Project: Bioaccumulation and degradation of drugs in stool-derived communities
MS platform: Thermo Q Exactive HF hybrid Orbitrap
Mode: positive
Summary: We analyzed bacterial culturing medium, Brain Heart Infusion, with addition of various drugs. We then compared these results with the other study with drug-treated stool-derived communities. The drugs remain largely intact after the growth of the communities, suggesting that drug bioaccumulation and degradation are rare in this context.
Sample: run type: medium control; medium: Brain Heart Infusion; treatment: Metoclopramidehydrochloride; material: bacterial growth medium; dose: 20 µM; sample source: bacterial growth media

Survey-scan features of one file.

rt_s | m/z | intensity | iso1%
159 | 251.223 | 3.5e5 | -
160 | 440.251 | 4.7e6 | 20
160 | 331.198 | 4.0e6 | 17
160 | 248.132 | 3.4e6 | -
160 | 133.074 | 1.7e6 | -
160 | 350.138 | 1.4e6 | -
160 | 254.186 | 9.6e5 | -
160 | 263.146 | 9.2e5 | -
160 | 852.496 | 8.7e5 | -
160 | 300.167 | 7.5e5 | -
160 | 114.066 | 7.3e5 | -
160 | 342.214 | 6.5e5 | -
160 | 805.420 | 6.4e5 | -
160 | 402.291 | 6.1e5 | -
160 | 215.103 | 6.0e5 | -
160 | 227.101 | 5.7e5 | -
160 | 177.088 | 4.7e5 | -
160 | 110.060 | 4.2e5 | -
160 | 442.193 | 3.9e5 | -
160 | 812.452 | 3.8e5 | -
160 | 75.038 | 3.3e5 | -
160 | 143.118 | 3.2e5 | -
160 | 198.087 | 3.8e6 | -
160 | 619.328 | 2.3e6 | 28
160 | 264.101 | 1.8e6 | -
160 | 458.261 | 1.5e6 | -
160 | 366.164 | 1.5e6 | -
160 | 374.138 | 1.3e6 | -
160 | 164.092 | 1.1e6 | -
160 | 519.266 | 7.4e5 | -
160 | 531.278 | 7.1e5 | -
160 | 254.111 | 6.6e5 | -
160 | 131.082 | 6.4e5 | -
160 | 500.271 | 6.2e5 | -
160 | 475.252 | 6.0e5 | -
160 | 464.214 | 5.8e5 | -
160 | 458.309 | 5.8e5 | -
160 | 590.303 | 5.7e5 | -
160 | 433.229 | 5.2e5 | -
160 | 69.812 | 5.1e5 | -
